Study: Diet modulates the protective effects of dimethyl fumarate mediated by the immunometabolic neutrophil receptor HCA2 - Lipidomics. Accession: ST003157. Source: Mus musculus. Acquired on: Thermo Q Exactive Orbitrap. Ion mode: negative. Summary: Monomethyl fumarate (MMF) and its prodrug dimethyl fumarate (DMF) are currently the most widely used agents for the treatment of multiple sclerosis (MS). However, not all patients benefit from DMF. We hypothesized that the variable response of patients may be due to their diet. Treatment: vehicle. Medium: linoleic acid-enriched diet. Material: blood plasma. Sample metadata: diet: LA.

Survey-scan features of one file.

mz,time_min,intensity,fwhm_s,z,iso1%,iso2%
784.623,16.92,3.9e5,18,1,48,-
974.587,16.92,3.5e5,10,1,42,-
888.716,16.92,3.3e5,15,1,67,-
1128.640,16.92,3.3e5,11,1,56,-
938.630,16.92,3.1e5,10,-,-,-
914.648,16.92,2.9e5,21,1,43,43
972.590,16.92,2.7e5,10,-,-,-
2011.316,16.92,2.5e5,20,1,104,-
933.716,16.92,2.4e5,10,1,74,-
2080.302,16.92,2.1e5,14,-,-,-
1196.629,16.92,1.9e5,11,1,61,-
842.710,16.92,1.8e5,25,-,-,-
857.779,16.92,1.8e5,10,-,-,-
878.672,16.92,1.8e5,11,-,-,-
982.635,16.92,1.3e5,11,-,-,-
1660.360,16.92,1.3e5,20,-,-,-
842.630,16.92,1.2e5,15,-,-,-
1332.599,16.92,1.1e5,11,-,-,-
1264.614,16.92,1.1e5,11,-,-,-
968.704,16.92,1.0e5,11,-,-,-
852.612,16.92,9.9e4,27,-,-,-
1142.654,16.92,9.2e4,14,-,-,-
938.690,16.97,7.3e5,18,1,58,27
1006.678,16.97,3.0e5,14,1,60,-
942.813,16.97,2.7e5,10,1,75,20
708.652,16.97,1.7e5,27,-,-,-
806.598,16.97,1.1e5,10,-,-,-
1074.666,16.97,1.1e5,16,-,-,-
1016.801,16.97,9.7e4,10,-,-,-
1278.628,16.97,5.9e4,14,-,-,-
686.607,17.01,5.1e5,10,1,40,-
682.593,17.01,4.5e5,16,-,-,-
709.612,17.01,4.4e5,14,-,-,-
738.664,17.01,4.0e5,16,1,56,-
762.624,17.01,2.3e5,10,-,-,-
828.695,17.01,1.3e5,9,1,55,-
776.544,17.01,9.9e4,12,-,-,-
976.739,17.04,1.7e5,11,1,78,25
1147.780,17.08,7.0e4,20,1,80,-
780.595,17.08,4.4e4,17,-,-,-
922.693,17.08,4.1e4,19,-,-,-
953.698,17.08,4.0e4,8,-,-,-
734.499,17.08,3.4e4,68,-,-,-
692.658,17.12,2.4e5,12,1,49,-
834.645,17.12,1.4e5,12,1,50,-
1002.756,17.12,1.1e5,16,1,76,-
782.917,17.12,3.4e4,30,-,-,-
810.642,17.15,4.3e5,12,1,63,-
782.601,17.15,2.4e5,12,1,62,-
736.610,17.15,1.6e5,12,-,-,-
786.520,17.15,1.6e5,12,-,-,-
723.629,17.15,1.4e5,10,-,-,-
844.646,17.15,1.3e5,24,1,37,-
878.630,17.15,1.2e5,12,1,54,-
784.522,17.15,1.2e5,12,1,50,-
916.802,17.15,1.1e5,9,1,68,-
750.529,17.15,1.0e5,12,-,-,-
750.561,17.15,8.4e4,12,-,-,-
912.635,17.15,4.2e4,12,-,-,-
706.639,17.19,7.0e5,12,1,51,-
660.633,17.19,3.7e5,12,1,48,-
696.610,17.19,1.9e5,12,-,-,-
772.626,17.19,8.4e4,16,-,-,-
882.707,17.19,7.6e4,12,-,-,-
668.573,17.19,4.2e4,10,-,-,-
1028.777,17.19,3.3e4,26,-,-,-
810.721,17.23,1.9e5,17,-,-,-
762.702,17.23,8.1e4,11,-,-,-
854.668,17.23,5.5e4,20,-,-,-
1056.787,17.23,5.3e4,36,-,-,-
914.689,17.28,1.1e6,17,1,60,18
862.712,17.28,4.7e5,17,1,32,-
982.676,17.28,2.3e5,20,1,56,17
1050.664,17.28,1.4e5,17,1,60,-
952.742,17.28,1.3e5,14,1,54,-
1118.652,17.28,1.1e5,17,1,64,-
1139.753,17.28,8.6e4,19,1,39,-
1254.625,17.28,7.5e4,15,1,62,-
1066.675,17.28,5.2e4,17,-,-,-
1187.751,17.28,5.1e4,20,-,-,-
1526.574,17.28,4.2e4,11,-,-,-
1068.797,17.28,4.2e4,26,-,-,-
1034.757,17.28,3.7e4,17,-,-,-
924.711,17.28,3.4e4,20,-,-,-
807.882,17.28,3.3e4,24,-,-,-
780.635,17.33,1.1e6,12,1,43,-
984.745,17.33,9.5e5,12,1,65,-
756.674,17.33,7.9e5,12,1,50,-
960.827,17.33,5.7e5,12,1,57,28
858.708,17.33,5.6e5,12,-,-,-
826.626,17.33,5.2e5,12,1,63,-
677.552,17.33,5.0e5,9,-,-,-
726.663,17.33,4.3e5,12,1,44,-
830.545,17.33,4.1e5,12,1,39,35
828.546,17.33,3.3e5,12,1,62,-
848.623,17.33,2.6e5,12,-,-,-
1348.270,17.33,2.2e5,12,-,-,-
812.700,17.33,2.1e5,12,-,-,-
1052.732,17.33,1.8e5,12,1,67,-
996.825,17.33,1.8e5,20,-,-,-
555.479,17.33,1.6e5,12,-,-,-
808.625,17.33,1.5e5,12,-,-,-
1165.768,17.33,1.4e5,20,1,69,36
1064.814,17.33,1.2e5,20,-,-,-
789.674,17.33,1.1e5,20,-,-,-
1000.811,17.33,1.1e5,17,-,-,-
1120.719,17.33,1.1e5,14,-,-,-
1010.841,17.33,1.0e5,32,-,-,-
1188.704,17.33,9.8e4,12,-,-,-
1186.638,17.33,9.1e4,20,-,-,-
746.568,17.33,8.7e4,14,-,-,-
748.568,17.33,6.7e4,12,-,-,-
848.676,17.33,5.8e4,12,-,-,-
1322.612,17.33,5.2e4,14,-,-,-
986.798,17.33,4.6e4,24,-,-,-
742.659,17.33,4.6e4,27,-,-,-
1458.586,17.33,4.1e4,12,-,-,-
877.840,17.33,3.8e4,29,-,-,-
408.385,17.33,3.6e4,20,-,-,-
1215.785,17.33,3.6e4,29,-,-,-
808.838,17.33,3.5e4,79,-,-,-
905.067,17.33,3.3e4,24,-,-,-
758.649,17.33,3.3e4,12,-,-,-
794.596,17.38,4.6e5,12,1,60,-
724.648,17.38,4.1e5,14,1,50,-
764.679,17.38,4.1e5,12,1,55,-
1010.761,17.38,3.1e5,17,1,72,-
796.521,17.38,2.3e5,14,1,57,98
928.799,17.38,2.1e5,17,-,-,-
762.560,17.38,1.9e5,17,-,-,-
749.612,17.38,1.5e5,9,-,-,-
762.528,17.38,1.5e5,14,-,-,-
942.854,17.38,1.4e5,23,-,-,-
765.560,17.38,8.5e4,12,-,-,-
978.757,17.38,8.3e4,17,1,71,-
754.654,17.38,8.1e4,12,1,57,-
836.656,17.38,7.7e4,20,1,51,-
1078.747,17.38,6.4e4,14,1,75,-
1073.766,17.38,5.3e4,20,-,-,-
930.805,17.38,5.1e4,11,-,-,-
1283.643,17.38,4.8e4,24,-,-,-
1054.785,17.38,4.3e4,24,-,-,-
836.889,17.38,4.1e4,30,-,-,-
1351.630,17.38,3.6e4,20,-,-,-
945.828,17.38,3.3e4,29,-,-,-
916.854,17.38,3.3e4,22,-,-,-
966.569,17.38,3.3e4,38,-,-,-
1077.673,17.44,2.0e5,35,1,55,21
1000.766,17.44,9.9e4,11,1,61,-
814.691,17.44,9.6e4,20,-,-,-
964.706,17.44,5.4e4,17,1,60,-
957.719,17.44,5.0e4,12,-,-,-
898.582,17.44,4.5e4,64,-,-,-
1147.670,17.44,4.1e4,28,-,-,-
1215.657,17.44,3.3e4,23,-,-,-
941.698,17.47,4.5e5,33,1,56,15
1009.686,17.47,2.4e5,33,1,63,21
779.539,17.47,1.1e5,15,-,-,-
769.510,17.47,7.9e4,11,-,-,-
858.623,17.47,3.8e4,32,-,-,-
784.626,17.52,5.9e5,17,1,52,-
824.702,17.52,4.8e5,14,1,49,16
664.628,17.52,2.8e5,17,1,41,-
852.614,17.52,1.5e5,14,1,53,-
710.632,17.52,1.4e5,29,-,-,-
974.754,17.52,1.3e5,14,1,69,-
887.693,17.52,1.2e5,20,-,-,-
818.631,17.52,8.4e4,22,1,52,-
902.732,17.52,7.2e4,20,1,60,-
863.680,17.52,7.2e4,20,-,-,-
1036.775,17.52,6.1e4,29,-,-,-
1056.576,17.52,5.7e4,14,1,64,-
1124.566,17.52,4.7e4,14,-,-,-
921.604,17.52,3.9e4,11,-,-,-
1191.785,17.57,1.4e5,22,1,67,36
902.690,17.57,1.2e5,19,1,58,-
811.726,17.57,9.2e4,9,-,-,-
988.590,17.57,7.6e4,14,1,58,-
512.801,17.57,6.1e4,17,-,-,-
700.603,17.57,6.1e4,17,1,58,-
1213.768,17.57,4.9e4,19,-,-,-
983.782,17.57,4.6e4,11,-,-,-
1436.657,17.57,3.7e4,11,-,-,-
946.618,17.57,3.7e4,11,-,-,-
361.164,17.62,1.0e6,14,1,20,-
986.761,17.62,1.0e6,14,1,63,-
766.696,17.62,8.5e5,11,1,53,-
678.643,17.62,4.4e5,11,1,47,-
1028.733,17.62,3.8e5,11,1,67,23
1123.786,17.62,2.3e5,22,1,72,30
293.177,17.62,2.3e5,17,1,19,-
325.185,17.62,2.2e5,39,1,22,-
857.681,17.62,1.9e5,23,1,56,-
1096.720,17.62,1.9e5,11,1,63,-
477.469,17.62,1.8e5,11,-,-,-
812.656,17.62,1.7e5,14,1,47,-
1164.707,17.62,1.7e5,14,1,65,-
311.170,17.62,1.5e5,20,-,-,-
1232.694,17.62,1.4e5,11,1,55,-
339.201,17.62,1.3e5,36,-,-,-
783.687,17.62,1.1e5,11,-,-,-
1122.734,17.62,1.0e5,11,-,-,-
1190.722,17.62,1.0e5,11,1,55,-
1300.680,17.62,9.9e4,11,1,76,-
498.785,17.62,6.2e4,17,-,-,-
1368.668,17.62,5.7e4,11,-,-,-
344.999,17.62,4.9e4,34,-,-,-
1099.782,17.62,4.2e4,22,1,88,-
297.154,17.62,4.2e4,36,-,-,-
309.175,17.62,4.2e4,22,-,-,-
265.149,17.62,4.2e4,14,-,-,-
351.135,17.62,4.0e4,20,-,-,-
1173.800,17.62,3.8e4,22,-,-,-
821.501,17.62,3.3e4,82,-,-,-
397.227,17.62,3.3e4,22,-,-,-
626.362,17.66,3.2e5,9,-,-,-
1054.747,17.66,2.0e5,14,1,71,-
378.154,17.66,1.8e5,17,1,30,-
545.457,17.66,1.7e5,11,-,-,-
900.711,17.66,1.5e5,23,1,53,-
315.042,17.66,1.5e5,25,-,-,-
1048.763,17.66,1.1e5,14,1,55,-
817.408,17.66,8.9e4,11,-,-,-
749.420,17.66,8.8e4,11,-,-,-
953.384,17.66,7.2e4,11,-,-,-
1258.708,17.66,6.5e4,17,1,64,-
1021.371,17.66,6.3e4,11,-,-,-
582.882,17.66,6.1e4,36,-,-,-
311.203,17.66,6.0e4,166,-,-,-
405.191,17.66,5.8e4,14,-,-,-
514.895,17.66,5.7e4,25,-,-,-
547.959,17.66,4.5e4,39,-,-,-
1060.772,17.66,4.5e4,19,-,-,-
910.731,17.66,4.4e4,17,-,-,-
398.952,17.66,4.2e4,34,-,-,-
535.931,17.66,4.2e4,56,-,-,-
528.910,17.66,4.0e4,17,-,-,-
536.885,17.66,3.7e4,38,-,-,-
1394.685,17.66,3.7e4,19,-,-,-
596.899,17.66,3.4e4,80,-,-,-
786.641,17.71,6.6e5,19,1,49,16
316.948,17.71,2.1e5,25,-,-,-
384.936,17.71,2.0e5,25,-,-,-
854.630,17.71,1.7e5,17,1,52,-
728.671,17.71,1.5e5,25,-,-,-
834.645,17.71,9.6e4,12,-,-,-
922.618,17.71,9.1e4,17,1,46,-
990.606,17.71,9.1e4,14,1,43,-
700.914,17.71,8.1e4,62,-,-,-
650.870,17.71,6.5e4,25,-,-,-
1058.593,17.71,6.4e4,14,-,-,-
496.951,17.71,5.6e4,72,-,-,-
672.862,17.71,5.3e4,28,-,-,-
1194.568,17.71,4.7e4,14,-,-,-
522.916,17.71,4.3e4,17,-,-,-
453.928,17.71,4.1e4,17,-,-,-
330.965,17.71,3.4e4,20,-,-,-
672.610,17.76,1.1e6,14,1,44,33
699.629,17.76,7.9e5,14,1,43,-
982.797,17.76,6.6e5,11,1,62,20
720.654,17.76,3.0e5,14,1,50,-
652.628,17.76,2.9e5,11,1,41,-
1149.801,17.76,1.5e5,27,1,74,-
930.815,17.76,1.3e5,11,-,-,-
674.648,17.76,1.2e5,11,-,-,-
750.626,17.76,1.2e5,11,-,-,-
673.878,17.76,7.9e4,94,-,-,-
1126.581,17.76,6.3e4,14,-,-,-
764.577,17.76,5.7e4,11,-,-,-
714.931,17.76,4.6e4,120,-,-,-
1262.554,17.76,4.1e4,11,-,-,-
1217.793,17.76,3.9e4,39,1,97,-
1059.766,17.76,3.6e4,17,-,-,-
755.882,17.76,3.3e4,111,-,-,-
1008.814,17.81,1.4e5,11,-,-,-
796.616,17.81,1.0e5,11,1,60,-
936.746,17.81,7.8e4,17,1,64,-
741.866,17.81,6.4e4,59,-,-,-
834.852,17.81,6.3e4,59,-,-,-
1076.798,17.81,4.6e4,26,-,-,-
782.917,17.81,3.9e4,48,-,-,-
850.905,17.81,3.5e4,51,-,-,-
764.681,17.85,6.0e4,11,-,-,-
716.635,17.89,4.0e5,14,1,45,35
874.692,17.89,4.0e5,22,1,67,19
874.867,17.89,2.2e5,56,-,-,-
743.654,17.89,1.7e5,11,1,47,-
836.657,17.89,1.3e5,14,1,56,-
942.678,17.89,7.8e4,19,1,75,-
794.653,17.89,7.4e4,14,-,-,-
793.867,17.89,7.2e4,62,1,52,-
1010.668,17.89,7.0e4,14,1,33,-
1200.787,17.89,6.8e4,19,-,-,-
877.840,17.89,5.3e4,54,-,-,-
1037.780,17.89,4.6e4,37,-,-,-
928.703,17.89,4.6e4,16,-,-,-
1078.656,17.89,3.3e4,18,-,-,-
1344.273,17.94,1.2e6,9,1,91,44
708.652,17.94,8.0e5,14,1,42,-
1334.244,17.94,7.7e5,9,1,93,83
793.554,17.94,7.1e5,11,1,61,13
942.814,17.94,6.1e5,14,1,83,32
783.526,17.94,4.2e5,11,1,41,37
776.575,17.94,3.4e5,14,1,55,83
860.851,17.94,3.4e5,56,1,17,-
1351.179,17.94,3.3e5,9,-,-,-
928.839,17.94,3.1e5,29,1,17,-
996.826,17.94,2.8e5,25,1,17,27
1064.813,17.94,1.7e5,27,1,29,-
1146.816,17.94,1.2e5,16,-,-,-
1058.807,17.94,1.1e5,19,1,61,32
954.756,17.94,1.1e5,11,-,-,-
731.558,17.94,1.1e5,19,-,-,-
836.736,17.94,9.9e4,11,-,-,-
1044.834,17.94,8.3e4,11,-,-,-
888.882,17.94,8.2e4,55,-,-,-
733.647,17.94,7.8e4,9,-,-,-
956.870,17.94,7.6e4,25,-,-,-
820.894,17.94,7.4e4,56,-,-,-
1000.814,17.94,7.3e4,25,-,-,-
918.892,17.94,6.9e4,25,-,-,-
970.827,17.94,6.7e4,27,-,-,-
1074.772,17.94,6.5e4,16,1,50,-
929.707,17.94,6.5e4,16,-,-,-
768.902,17.94,6.0e4,82,-,-,-
1038.809,17.94,6.0e4,20,-,-,-
1268.772,17.94,6.0e4,16,-,-,-
960.801,17.94,6.0e4,14,-,-,-
1034.801,17.94,5.9e4,16,-,-,-
1068.802,17.94,5.9e4,22,-,-,-
972.865,17.94,5.5e4,25,-,-,-
558.888,17.94,5.5e4,28,-,-,-
916.854,17.94,5.4e4,25,-,-,-
807.882,17.94,5.2e4,25,-,-,-
1084.820,17.94,4.9e4,34,-,-,-
1052.831,17.94,4.8e4,19,-,-,-
1176.818,17.94,4.8e4,9,-,-,-
736.648,17.94,4.6e4,11,-,-,-
1123.738,17.94,4.5e4,28,-,-,-
741.674,17.94,4.5e4,11,-,-,-
1062.787,17.94,4.2e4,14,-,-,-
814.670,17.94,4.1e4,28,-,-,-
1282.787,17.94,4.1e4,19,-,-,-
905.067,17.94,3.8e4,57,-,-,-
1092.845,17.94,3.7e4,26,-,-,-
732.874,17.94,3.7e4,36,-,-,-
976.849,17.94,3.4e4,26,-,-,-
738.664,17.99,9.3e5,14,1,55,-
808.615,17.99,7.7e5,14,1,64,18
762.624,17.99,7.3e5,14,1,54,14
810.536,17.99,5.2e5,14,1,55,98
1004.771,17.99,3.4e5,14,1,67,27
694.574,17.99,2.8e5,11,1,45,-
776.544,17.99,2.7e5,16,1,47,-
942.855,17.99,1.9e5,59,1,16,-
392.390,17.99,1.8e5,19,-,-,-
1078.829,17.99,1.6e5,22,-,-,-
694.587,17.99,1.5e5,11,-,-,-
648.575,17.99,1.5e5,11,1,40,-
728.558,17.99,1.4e5,14,1,61,80
771.664,17.99,1.2e5,11,1,54,-
1132.800,17.99,1.2e5,19,-,-,-
648.586,17.99,9.1e4,11,-,-,-
618.621,17.99,7.8e4,11,-,-,-
1072.759,17.99,7.6e4,11,1,53,-
1214.802,17.99,7.4e4,14,-,-,-
902.840,17.99,6.7e4,34,-,-,-
1024.857,17.99,6.6e4,29,-,-,-
924.709,17.99,6.6e4,16,1,52,-
836.891,17.99,5.0e4,54,-,-,-
904.879,17.99,5.0e4,29,-,-,-
1126.800,17.99,5.0e4,18,-,-,-
537.527,17.99,4.9e4,75,-,-,-
920.808,17.99,4.5e4,51,-,-,-
871.668,17.99,4.2e4,19,-,-,-
975.766,17.99,3.9e4,23,-,-,-
1054.867,17.99,3.8e4,16,-,-,-
1011.842,17.99,3.8e4,21,-,-,-
1174.784,17.99,3.8e4,18,-,-,-
1040.853,17.99,3.7e4,22,-,-,-
966.817,17.99,3.6e4,25,-,-,-
984.844,17.99,3.4e4,45,-,-,-
884.723,18.04,3.6e5,12,1,49,16
838.717,18.04,1.1e5,18,1,67,-
952.710,18.04,6.9e4,18,-,-,-
758.609,18.04,6.1e4,9,-,-,-
976.767,18.04,4.8e4,40,-,-,-
887.727,18.08,2.0e5,18,1,57,16
890.690,18.08,1.4e5,23,1,56,21
1030.787,18.08,1.2e5,15,1,64,-
523.511,18.08,3.6e4,87,-,-,-
859.669,18.12,1.1e5,9,1,77,-
1052.682,18.12,6.2e4,20,1,58,-
955.714,18.12,4.2e4,23,-,-,-
1188.658,18.12,4.2e4,15,1,66,-
1256.643,18.12,4.0e4,14,1,56,-
916.706,18.15,5.2e5,23,1,55,19
980.775,18.15,1.5e5,14,1,60,-
984.694,18.15,1.1e5,20,1,50,19
1120.668,18.15,5.3e4,23,1,54,-
